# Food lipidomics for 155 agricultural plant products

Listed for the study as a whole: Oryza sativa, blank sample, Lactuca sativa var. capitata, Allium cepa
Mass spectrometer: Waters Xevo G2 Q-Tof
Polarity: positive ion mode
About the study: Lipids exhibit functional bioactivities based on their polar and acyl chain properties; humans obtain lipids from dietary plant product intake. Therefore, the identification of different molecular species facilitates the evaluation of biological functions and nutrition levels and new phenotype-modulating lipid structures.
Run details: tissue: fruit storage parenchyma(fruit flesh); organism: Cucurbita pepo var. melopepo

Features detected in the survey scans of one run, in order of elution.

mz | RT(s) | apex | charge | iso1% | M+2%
163.135 | 760 | 5.4e2 | - | - | -
809.739 | 760 | 4.9e2 | - | - | -
293.191 | 760 | 4.5e2 | - | - | -
182.197 | 761 | 4.6e2 | - | - | -
517.289 | 761 | 1.1e3 | - | - | -
275.259 | 761 | 5.4e2 | - | - | -
171.147 | 761 | 1.8e3 | - | - | -
690.503 | 761 | 1.3e3 | - | - | -
217.107 | 761 | 4.6e2 | - | - | -
279.162 | 762 | 1.2e3 | - | - | -
519.298 | 762 | 1.1e3 | - | - | -
688.490 | 762 | 1.8e3 | - | - | -
689.512 | 762 | 6.8e2 | - | - | -
207.161 | 762 | 5.5e2 | - | - | -
119.091 | 762 | 6.1e2 | - | - | -
371.312 | 762 | 7.7e2 | - | - | -
226.177 | 763 | 5.1e2 | - | - | -
267.139 | 763 | 7.3e2 | - | - | -
193.144 | 763 | 7.2e2 | - | - | -
267.143 | 763 | 8.9e2 | - | - | -
519.290 | 763 | 8.4e2 | - | - | -
171.124 | 763 | 5.7e2 | - | - | -
710.476 | 763 | 5.1e2 | - | - | -
163.134 | 763 | 4.9e2 | - | - | -
399.342 | 764 | 9.2e2 | 1 | 21 | -
517.296 | 764 | 8.7e2 | - | - | -
229.201 | 764 | 5.8e2 | - | - | -
693.431 | 764 | 5.7e2 | - | - | -
689.495 | 765 | 1.1e3 | - | - | -
119.088 | 766 | 5.0e2 | - | - | -
695.458 | 766 | 4.6e2 | - | - | -
427.374 | 766 | 7.1e2 | - | - | -
235.177 | 766 | 5.7e2 | - | - | -
195.123 | 766 | 5.7e2 | - | - | -
171.131 | 766 | 4.9e2 | - | - | -
241.203 | 766 | 1.2e3 | - | - | -
193.141 | 766 | 7.3e2 | - | - | -
714.505 | 766 | 5.3e2 | 1 | 36 | -
517.296 | 766 | 4.6e2 | - | - | -
149.025 | 767 | 1.2e3 | - | - | -
279.162 | 767 | 7.1e2 | - | - | -
310.225 | 767 | 5.7e2 | - | - | -
690.505 | 767 | 1.7e3 | - | - | -
185.116 | 767 | 6.1e2 | - | - | -
693.451 | 767 | 5.4e2 | - | - | -
151.097 | 767 | 8.5e2 | - | - | -
102.092 | 767 | 6.2e2 | - | - | -
519.285 | 768 | 8.9e2 | - | - | -
413.265 | 768 | 7.0e2 | - | - | -
309.223 | 768 | 4.8e2 | - | - | -
267.152 | 768 | 5.6e2 | - | - | -
129.103 | 768 | 1.6e3 | - | - | -
171.149 | 768 | 1.3e3 | - | - | -
149.020 | 768 | 7.5e2 | - | - | -
691.505 | 769 | 7.7e2 | - | - | -
135.104 | 769 | 6.5e2 | - | - | -
695.478 | 769 | 5.0e2 | - | - | -
241.205 | 769 | 1.2e3 | - | - | -
691.515 | 769 | 7.0e2 | - | - | -
199.169 | 769 | 6.4e2 | - | - | -
712.502 | 770 | 5.6e2 | - | - | -
267.145 | 770 | 6.0e2 | - | - | -
419.311 | 771 | 1.1e3 | - | - | -
237.174 | 771 | 8.3e2 | - | - | -
207.160 | 771 | 5.9e2 | - | - | -
241.706 | 771 | 6.1e2 | - | - | -
689.487 | 772 | 5.1e2 | - | - | -
279.158 | 772 | 5.0e2 | - | - | -
251.182 | 772 | 9.1e2 | - | - | -
139.050 | 773 | 1.3e3 | - | - | -
691.517 | 773 | 6.3e2 | - | - | -
114.089 | 773 | 5.6e2 | - | - | -
156.078 | 774 | 1.2e3 | - | - | -
195.124 | 774 | 6.5e2 | - | - | -
151.097 | 774 | 6.4e2 | - | - | -
229.200 | 774 | 5.4e2 | - | - | -
690.513 | 775 | 6.1e2 | - | - | -
156.111 | 775 | 4.5e2 | - | - | -
156.075 | 775 | 8.5e2 | - | - | -
688.469 | 775 | 8.5e2 | - | - | -
235.177 | 776 | 7.8e2 | - | - | -
133.098 | 776 | 5.0e2 | - | - | -
186.044 | 777 | 5.6e2 | - | - | -
267.150 | 778 | 7.1e2 | - | - | -
166.958 | 780 | 4.6e2 | - | - | -
157.085 | 780 | 7.8e2 | - | - | -
171.144 | 780 | 6.3e2 | - | - | -
241.198 | 781 | 6.3e2 | - | - | -
235.183 | 781 | 5.1e2 | - | - | -
712.466 | 782 | 7.7e2 | - | - | -
256.170 | 782 | 5.4e2 | - | - | -
135.106 | 782 | 1.0e3 | - | - | -
391.280 | 782 | 9.4e2 | - | - | -
251.187 | 782 | 9.1e2 | - | - | -
241.202 | 782 | 5.2e2 | - | - | -
690.500 | 782 | 5.2e2 | - | - | -
267.156 | 783 | 7.7e2 | - | - | -
134.119 | 785 | 5.2e2 | - | - | -
241.207 | 785 | 5.8e2 | - | - | -
186.046 | 786 | 6.4e2 | - | - | -
